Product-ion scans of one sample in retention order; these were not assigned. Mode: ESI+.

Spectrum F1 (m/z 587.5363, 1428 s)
320.1541 18
341.3827 36
342.3843 65
369.1226 12
395.3861 19
396.3780 64
446.3098 21
447.5227 16
489.3972 21
527.4403 14
542.0693 29
545.2749 32
569.4446 100
570.3746 32

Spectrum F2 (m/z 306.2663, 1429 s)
117.8535 1
269.0078 1
306.2671 100

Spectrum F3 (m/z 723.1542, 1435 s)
139.9023 7
184.0731 100
301.2524 90
356.2489 6
621.5283 7

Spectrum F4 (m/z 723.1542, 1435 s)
184.0444 27
467.2729 19
581.4721 41
582.4722 21
593.4209 11
624.4611 39
625.5182 30
652.4382 33
663.7634 19
666.4836 33
679.6119 33
690.5220 16
704.4285 100
705.4457 86

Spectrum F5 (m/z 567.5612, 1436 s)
283.2947 31
284.2619 68
285.2709 24
419.2294 13
423.5159 11
425.2964 9
426.3188 100
452.3499 10
457.4409 9
477.4817 21
495.4276 36
549.4384 61
550.5789 8
551.3306 10

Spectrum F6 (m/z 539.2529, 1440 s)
131.0843 4
159.0683 38
174.9418 16
231.0008 33
253.0488 20
287.1699 4
483.1961 100

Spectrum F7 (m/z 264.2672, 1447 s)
82.9781 8
138.9486 17
141.1406 8
149.0823 16
167.1881 6
247.2802 100

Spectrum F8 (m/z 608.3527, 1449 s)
248.1795 6
268.2030 12
330.3123 6
429.3877 14
453.3253 6
455.5063 7
467.3094 100
491.3387 11
501.1218 6
534.2283 6
536.4993 6
552.2691 12
590.3774 7
591.4412 6

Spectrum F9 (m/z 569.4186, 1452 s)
227.0660 35
237.2054 25
292.2069 42
406.9256 41
483.3551 37
485.2778 31
497.6034 56
508.2821 58
511.1690 25
525.4471 29
526.2484 35
550.8832 69
552.3543 100
565.3652 28

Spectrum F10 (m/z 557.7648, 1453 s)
217.0336 40
244.9588 33
267.2541 34
282.1451 24
290.2898 51
313.1324 100
342.2169 27
357.4294 27
411.2730 28
424.6817 41
473.2569 39
539.3656 54
540.3491 86
541.6153 73

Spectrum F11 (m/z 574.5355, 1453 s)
293.2630 77
293.7643 9
302.2685 14
433.8987 100
434.4006 22
442.9039 7

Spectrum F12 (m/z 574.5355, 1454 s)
233.1029 4
292.8561 8
308.1356 5
313.3306 6
342.2986 5
433.9375 100
435.0202 17
452.3960 7
488.5784 5
530.4324 5
531.2214 4
556.2980 20
558.5826 10
574.5317 94

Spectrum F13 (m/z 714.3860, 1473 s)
184.0499 5
413.2965 3
572.4065 11
573.4088 4
613.3298 18
616.4779 5
654.4791 6
655.4001 11
658.3292 6
669.3408 100
670.3876 12
671.4425 7
695.5206 6
696.5448 22

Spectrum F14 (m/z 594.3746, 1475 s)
141.9342 3
338.1689 12
339.9735 14
341.2794 78
392.2697 7
453.3247 8
464.3278 24
482.3164 100
575.7150 4
576.3774 14

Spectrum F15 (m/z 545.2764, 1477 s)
181.0374 10
203.2184 12
219.2576 10
339.2872 21
341.2586 44
372.3607 17
383.1482 10
404.1714 11
427.7309 11
435.2626 40
447.4147 100
501.2885 9
509.4952 21
528.0889 81

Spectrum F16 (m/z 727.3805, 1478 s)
184.0014 65
341.3321 14
460.0710 17
522.2689 14
532.1881 15
536.3497 18
603.2651 40
606.4850 12
628.6903 100
629.4847 80
683.5657 14
708.6375 51
709.5057 34
710.4045 54

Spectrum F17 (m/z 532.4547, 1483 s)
110.0600 100
190.0259 7
264.0626 20
294.3156 3
319.1087 5
375.1713 66
431.2337 31
473.2998 6
487.2962 7

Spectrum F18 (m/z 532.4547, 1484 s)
189.9902 56
209.0809 15
237.0525 28
239.1245 27
264.1192 100
267.2452 28
295.7515 30
360.2222 27
375.3435 17
403.4559 59
449.0945 33
477.2835 19
514.6066 13
515.5776 64

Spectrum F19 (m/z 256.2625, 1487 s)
86.9708 13
116.1276 67
130.1147 100
135.0041 13
144.1338 44
186.1191 30
208.2391 27
214.2280 18

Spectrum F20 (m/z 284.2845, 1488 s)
247.2956 6
248.1815 10
249.1909 47
266.2032 21
267.2036 100

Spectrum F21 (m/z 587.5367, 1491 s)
197.0708 16
255.1456 14
392.2873 100
427.2672 17
457.4088 12
489.4037 50
513.4712 19
527.2122 18
531.3017 62
544.3719 13
545.3362 27
568.8336 20
569.5408 95
570.3779 44

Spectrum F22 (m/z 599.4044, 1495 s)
219.1738 85
220.1771 100
221.1803 37
344.1993 7

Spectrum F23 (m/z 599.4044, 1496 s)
313.1449 38
343.1635 43
353.2606 21
411.2075 23
507.1297 21
539.2776 30
543.2433 56
553.4427 25
555.9135 20
556.5770 56
557.7410 18
563.1755 28
581.3897 100
582.1219 44

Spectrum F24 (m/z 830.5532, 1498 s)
183.9936 26
496.4162 3
672.4961 12
673.5483 3
794.5385 36
812.5476 100
813.4807 4

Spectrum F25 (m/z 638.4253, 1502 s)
165.0307 10
194.0205 23
298.0828 11
353.1866 31
354.1900 42
372.1188 22
393.0852 12
394.0887 11
398.1329 14
525.1741 12
526.1786 41
581.2292 15
582.2344 100
582.3138 31

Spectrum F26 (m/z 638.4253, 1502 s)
354.1763 4
372.1252 10
526.3704 8
581.3356 17
582.2918 100
583.2419 4

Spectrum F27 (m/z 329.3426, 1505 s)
95.0851 4
98.9840 100
111.9138 4
128.9543 5
174.9918 11
181.0835 4
184.2055 26
185.2095 19
187.1118 11
203.0714 5
255.1191 5
268.2615 10
303.9905 5
314.2717 4

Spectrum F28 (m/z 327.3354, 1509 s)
137.0304 7
175.1384 11
213.0395 12
239.1882 6
251.0364 100
253.2332 9
263.2505 22
267.1925 37
281.2500 95
282.1894 16
284.2439 7
284.9174 7
292.1728 11
309.3237 5

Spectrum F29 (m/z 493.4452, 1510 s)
177.1418 13
267.1972 15
269.2239 10
357.1360 25
375.3947 41
377.2701 10
385.3382 9
405.0289 13
417.1328 13
421.4526 100
439.2704 28
447.3036 9
463.1810 10
475.4294 25

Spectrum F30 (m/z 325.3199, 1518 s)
109.1230 15
135.1342 12
142.1372 100
198.2516 11
227.2704 66
233.0967 11
247.2582 9
253.2647 10
265.1092 13
269.1812 13
279.2316 26
281.2832 9
289.2773 18
307.2646 65

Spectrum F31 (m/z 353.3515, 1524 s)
109.0983 12
151.1058 21
157.0818 6
239.0500 7
245.1093 7
263.2723 9
265.2715 10
281.2179 75
282.2841 30
283.2294 93
293.3002 11
317.2493 8
335.3141 100
336.2655 20

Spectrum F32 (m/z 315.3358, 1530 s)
187.1579 35
189.1629 10
213.1257 20
217.1868 35
241.2337 28
243.0642 28
255.0649 36
259.2112 17
269.2256 77
281.3076 11
283.2660 9
287.1305 27
297.2169 100
298.2025 24

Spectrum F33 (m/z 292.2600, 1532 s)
95.0854 3
96.0875 3
109.1006 5
138.1363 2
203.9384 3
213.9123 3
216.0230 2
222.1628 5
274.1805 4
274.2143 5
275.2008 7
292.2609 100

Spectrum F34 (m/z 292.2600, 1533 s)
138.1841 12
148.0645 14
150.1136 12
154.0562 14
170.1043 15
180.0899 16
215.2728 11
222.2083 16
232.1803 22
257.2446 27
264.1729 18
274.2776 85
275.2193 100
283.3505 11

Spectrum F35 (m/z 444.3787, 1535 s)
174.1085 4
176.8860 9
184.0097 4
217.1985 7
325.2899 7
360.2311 5
381.3110 52
386.1637 4
388.1566 7
399.4209 100
401.1516 3
426.3181 28
427.3225 63
428.9344 18

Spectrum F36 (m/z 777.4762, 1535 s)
106.8449 4
128.9537 7
135.0798 11
164.8556 4
184.0735 11
191.1426 100
282.2777 6
318.1451 6
321.1861 6
377.2462 6
500.8087 4
547.6217 4
662.9656 4
777.4787 10

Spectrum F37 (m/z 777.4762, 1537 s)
321.3141 12
377.3198 10
463.1904 4
473.1420 5
491.1508 4
640.3907 29
653.7340 12
679.5859 6
690.4523 7
692.3250 6
696.4808 100
697.6908 5
714.5371 11
759.5481 26

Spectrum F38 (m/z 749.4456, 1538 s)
253.3005 15
311.2225 25
367.2087 20
545.0505 19
592.3223 15
629.4222 16
637.4447 29
650.6694 100
651.6626 92
652.5070 15
705.7184 17
731.6233 49
740.0931 45
740.7196 21

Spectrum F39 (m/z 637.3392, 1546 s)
165.0311 15
241.0623 8
297.1249 13
353.1874 100
525.2192 27
581.2804 98
637.3419 88

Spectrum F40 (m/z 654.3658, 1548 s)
255.2783 25
306.2262 26
314.3417 20
380.2209 23
388.1915 27
398.2874 64
449.3702 26
484.4412 38
513.3904 54
555.1391 22
569.3095 27
573.4452 28
593.2074 100
597.5231 24

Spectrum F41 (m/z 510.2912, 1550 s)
167.9795 46
449.2397 100
467.2508 4
510.2923 62

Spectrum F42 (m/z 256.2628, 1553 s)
102.1169 92
114.0278 26
116.0685 63
130.1274 21
135.0377 25
144.1913 34
149.9819 29
159.9810 33
172.1205 26
191.1731 20
215.2204 20
237.1070 20
238.1094 100
239.1734 25

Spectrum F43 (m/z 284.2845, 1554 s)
213.1510 4
247.1799 7
248.1909 34
249.1930 47
266.2101 65
267.1899 100

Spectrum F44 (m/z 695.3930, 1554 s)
184.0734 11
353.1868 20
581.2780 37
637.3406 100

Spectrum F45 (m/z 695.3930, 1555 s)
367.2614 12
411.1008 11
428.2404 10
479.2573 9
483.6663 8
506.4287 10
530.3745 9
596.5566 23
603.0333 9
609.8713 13
622.5543 10
637.3463 100
652.2309 15
677.3416 34

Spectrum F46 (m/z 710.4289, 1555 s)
121.0641 8
131.0864 7
165.0311 21
171.1168 13
184.0730 12
189.1263 11
241.0612 11
297.1244 14
324.0399 5
339.2903 5
353.1871 97
525.2149 30
581.2771 100
637.3394 56

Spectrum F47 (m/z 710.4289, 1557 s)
569.4782 5
611.4679 4
612.6086 3
625.5472 7
637.4312 100
651.7808 3
692.3572 7

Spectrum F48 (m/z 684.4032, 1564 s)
165.0309 5
341.0179 6
353.1870 15
354.1902 25
355.0701 4
355.1928 17
359.0275 7
526.2191 6
527.2224 8
543.4032 16
582.2808 19
583.2847 57
638.3435 12
639.3465 100

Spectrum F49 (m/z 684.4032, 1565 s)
340.9787 5
355.1764 8
401.1610 4
429.1504 26
529.4341 4
543.4933 100
556.8196 6
586.4379 12
625.5182 8
628.3501 7
639.2911 94
640.1077 7
641.4310 5
666.4331 19

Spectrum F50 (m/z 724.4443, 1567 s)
227.1507 15
369.4417 13
483.1226 10
583.6396 11
601.5055 11
625.6151 65
626.5862 42
637.4124 100
648.3763 27
666.5924 14
680.5776 9
691.4708 10
706.4821 42
715.4359 100

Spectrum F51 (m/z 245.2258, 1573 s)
95.0874 5
109.1353 13
121.0532 35
123.1003 11
133.0703 45
147.0542 49
149.0748 35
161.0705 100
163.1342 40
175.1737 73
189.1044 56
203.0742 39
217.1097 24
227.1045 28

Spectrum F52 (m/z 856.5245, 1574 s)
183.9614 4
310.3796 3
341.3267 8
679.4658 8
697.5012 5
715.6268 18
769.4545 31
795.5760 4
797.3765 21
812.5208 3
813.5452 10
820.5211 17
838.5492 100
839.6198 6

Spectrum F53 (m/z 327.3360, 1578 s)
174.9153 9
228.1718 4
237.1821 5
239.2207 6
251.0060 100
253.1971 5
255.2297 6
263.2542 5
267.1110 6
271.2823 4
281.1879 52
299.3519 5
309.1733 33
310.2342 7

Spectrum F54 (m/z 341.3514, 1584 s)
109.1270 9
169.0158 10
191.1754 17
243.2407 9
267.2439 19
269.2160 35
271.1642 12
281.2869 12
283.1805 10
295.2427 12
296.2860 15
299.1993 36
323.2127 100
324.2315 25

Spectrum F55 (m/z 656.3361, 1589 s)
265.1776 69
269.2714 39
301.0042 35
315.1548 76
331.3298 38
341.2727 55
342.2347 35
399.2866 40
507.4351 44
558.4487 38
601.5169 82
637.4222 100
638.4778 82
639.3466 94

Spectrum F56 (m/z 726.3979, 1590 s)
206.0860 6
223.0072 16
363.1522 17
420.3482 7
443.1477 5
461.1508 12
504.3516 12
585.4673 7
603.3773 54
627.6564 18
628.5685 7
683.3859 100
708.5566 8
709.4846 7

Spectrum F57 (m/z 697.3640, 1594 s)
120.9654 4
525.1785 5
577.5179 13
581.2403 5
599.5001 12
637.3036 100
638.3085 6
652.3595 4

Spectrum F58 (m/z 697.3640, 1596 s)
372.9626 5
556.4646 8
577.8064 5
599.3841 100
600.0594 11
612.5191 9
629.3043 6
637.4072 47
638.3007 11
652.2556 6
653.5159 6
654.5054 9
679.3075 26
684.7496 5

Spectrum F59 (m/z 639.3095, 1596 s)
147.1167 13
148.1200 8
260.9922 7
337.0234 17
338.0268 16
339.0279 9
393.0857 22
394.0891 32
395.0913 22
450.1517 3
451.1546 3
470.1201 2
527.1859 2
639.3115 100

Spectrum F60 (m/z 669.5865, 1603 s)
302.9160 35
405.0903 29
459.3569 41
482.3727 46
543.4935 42
546.5542 36
571.7164 38
595.3054 54
610.9526 55
613.2681 43
625.2935 44
626.3671 38
651.4823 100
652.7199 38

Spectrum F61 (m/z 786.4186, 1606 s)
203.9614 3
221.0439 15
239.0244 9
548.3269 78
645.5007 5
663.5594 4
743.4359 17
768.3870 100
769.4277 15

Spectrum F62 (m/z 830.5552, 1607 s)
183.9401 16
478.3625 7
496.4087 4
546.1669 6
645.5070 3
660.4639 3
674.4758 15
689.4750 11
690.4698 18
743.5215 7
787.2899 3
794.5356 22
812.5170 100
813.4652 6

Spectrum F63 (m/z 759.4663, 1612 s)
217.0944 10
219.0738 21
281.0417 5
468.2466 31
504.1138 5
524.2513 100
574.3086 6
605.6472 4
618.5762 4
628.9877 5
630.1990 62
686.1838 20
741.4374 12
742.3776 8

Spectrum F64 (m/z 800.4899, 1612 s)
124.0754 36
184.0730 42
204.0571 22
221.0835 100
233.0833 16
239.0934 9
301.1093 13
341.3044 26
395.3137 38
562.3497 29
641.4052 9
659.4158 43
739.3840 64
782.4241 13

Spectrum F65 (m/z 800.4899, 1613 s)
221.0436 5
239.0616 9
341.4206 3
562.3243 67
579.3838 4
659.5210 6
677.6118 3
757.3204 9
782.4104 100
783.3558 12
800.4813 13

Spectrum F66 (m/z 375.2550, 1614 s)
170.0672 14
206.0418 31
292.1737 51
319.2441 5
358.2498 100
375.2515 15

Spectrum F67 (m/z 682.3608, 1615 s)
115.0754 5
117.0911 10
133.0852 13
165.0661 4
225.0504 5
250.3031 4
311.8199 4
313.1219 6
353.1894 9
492.1872 4
525.1742 9
581.2369 60
637.2982 100
670.6991 4

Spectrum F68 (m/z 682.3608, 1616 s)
277.1075 37
441.4284 51
541.3956 43
590.1816 47
595.4435 38
596.8855 36
599.6133 30
621.7351 34
624.1518 34
626.1739 35
637.4520 78
639.0872 48
664.6140 100
673.2625 74

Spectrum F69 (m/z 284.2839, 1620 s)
164.0799 4
185.1421 4
199.1936 4
213.1910 3
247.1996 8
248.2124 38
249.1912 48
266.2306 73
267.2307 100

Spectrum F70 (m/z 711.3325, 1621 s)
233.1438 27
384.3877 48
413.3493 30
573.6206 35
607.4538 32
612.5480 29
613.5739 99
623.2125 34
625.3582 37
626.3258 32
640.4464 57
665.4868 69
692.6193 78
693.7307 100

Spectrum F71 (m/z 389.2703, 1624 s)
170.0654 11
206.0322 27
250.2767 4
306.1982 52
372.2562 100

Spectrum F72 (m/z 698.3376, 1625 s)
149.0446 4
221.0833 4
225.0428 3
329.0975 4
330.0997 4
541.1567 13
542.1598 29
597.2183 21
598.2223 100
653.2759 4
654.2846 81

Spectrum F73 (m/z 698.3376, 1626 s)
509.3309 6
575.4077 5
579.6070 9
600.5405 16
601.6284 7
636.4053 7
638.5306 5
641.3145 8
653.4185 8
654.4052 100
655.2594 7
656.7043 11
681.3805 22
683.7756 7

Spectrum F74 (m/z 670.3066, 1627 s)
221.1830 34
313.2160 28
330.1105 22
341.1910 27
373.2672 22
395.3788 66
519.3473 40
531.5350 29
537.8179 43
541.5314 20
551.6885 24
572.9160 33
640.4477 57
653.4681 100

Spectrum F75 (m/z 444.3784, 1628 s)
174.0187 13
269.1259 11
294.2458 13
311.3661 19
381.4168 23
383.4679 12
386.7868 14
389.3254 12
399.2538 100
417.3493 18
422.9160 18
426.3484 62
427.3492 38
429.4256 13

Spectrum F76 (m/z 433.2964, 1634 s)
98.9842 39
178.0416 5
204.0571 4
208.9528 8
210.9499 11
212.2370 2
222.0678 3
233.0837 22
320.9186 2
334.2292 6
397.3210 2
415.2871 47
416.2714 5
433.2976 100

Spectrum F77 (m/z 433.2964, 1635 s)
233.0052 5
320.8609 18
322.8720 13
415.2820 100
416.2445 5

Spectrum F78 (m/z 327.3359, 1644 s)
98.9845 37
137.0233 64
170.0770 19
186.2308 27
215.0708 100
233.0361 40
278.2861 20

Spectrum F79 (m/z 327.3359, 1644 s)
121.0871 4
153.0070 4
171.1570 3
174.9977 9
180.1661 5
250.9584 38
266.9756 4
281.2133 36
293.2143 5
297.2691 4
309.1149 31
310.3618 13
311.2302 100

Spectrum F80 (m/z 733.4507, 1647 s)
128.9530 11
135.0797 10
175.1110 17
184.0731 68
189.1278 8
191.1428 100
237.9784 6
295.1671 9
318.1470 13
480.2499 14
481.8711 8
529.7076 7
618.6298 6
706.3738 8

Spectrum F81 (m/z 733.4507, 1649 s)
592.5779 30
601.6605 28
617.5333 30
635.4985 35
675.4296 26
690.2103 34
697.2657 25
700.4324 25
701.4482 32
702.4044 25
703.2789 37
714.3315 27
715.3890 88
716.4171 100

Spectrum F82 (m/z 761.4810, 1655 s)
135.0801 11
149.0957 4
151.0751 29
163.1477 3
184.0730 16
191.1426 100
207.1375 28
452.2179 4

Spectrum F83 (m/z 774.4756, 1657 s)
183.8952 9
496.2613 13
498.4370 7
534.3494 11
631.5043 5
674.4847 7
676.5670 12
687.3896 6
689.3223 6
712.0985 5
731.3301 11
738.6904 7
756.4563 100
757.5385 7

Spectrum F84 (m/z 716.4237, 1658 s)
151.0087 3
165.0163 4
191.0819 11
207.0462 65
285.1351 7
410.1380 100
466.2104 7
508.2429 10
510.3881 3
546.8044 3
548.1467 52
604.3353 24
660.3317 45
698.4899 3

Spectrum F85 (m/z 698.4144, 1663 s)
191.1822 3
452.2369 17
508.2714 33
586.3876 7
642.2997 100
642.9528 5

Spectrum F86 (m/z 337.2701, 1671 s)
163.0392 7
180.9126 6
245.2857 7
263.2922 19
264.2784 12
277.2615 7
280.2462 38
281.2526 65
283.3399 7
295.1619 7
306.2985 14
307.1910 100
319.1779 47
320.2366 20

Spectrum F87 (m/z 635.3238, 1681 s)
215.2183 3
219.0474 16
241.0770 7
271.1716 7
467.1541 5
523.1786 22
579.2390 100

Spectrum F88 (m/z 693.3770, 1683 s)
385.2371 30
398.4435 45
421.0489 34
437.4169 93
488.9683 28
505.3682 47
551.7261 28
570.4247 29
608.1989 40
619.2648 31
649.3984 100
650.3862 30
674.7406 53
675.8614 31

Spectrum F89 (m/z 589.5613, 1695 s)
306.3050 100
375.1877 3
448.5401 3
501.2806 4
570.4196 3
571.6079 19
572.6099 8

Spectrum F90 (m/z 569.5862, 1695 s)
117.9253 3
284.2945 50
285.2977 100
286.3010 40
321.2561 3

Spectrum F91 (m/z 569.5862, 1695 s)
284.2400 56
285.2174 100
286.2217 58

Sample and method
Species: Mus musculus
Acquired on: LTQ Orbitrap Velos
Study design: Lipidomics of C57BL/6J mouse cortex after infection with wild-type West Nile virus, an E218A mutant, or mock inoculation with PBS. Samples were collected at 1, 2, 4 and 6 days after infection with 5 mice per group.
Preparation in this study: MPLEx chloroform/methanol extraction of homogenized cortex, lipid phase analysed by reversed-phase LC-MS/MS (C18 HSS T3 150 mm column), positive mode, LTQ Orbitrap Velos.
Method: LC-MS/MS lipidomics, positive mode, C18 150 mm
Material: brain cortex
Extract: MPLEx chloroform/methanol, lipid phase
Treatment: mock (PBS)
Time: 1 days
Strain: C57BL/6J
Dataset: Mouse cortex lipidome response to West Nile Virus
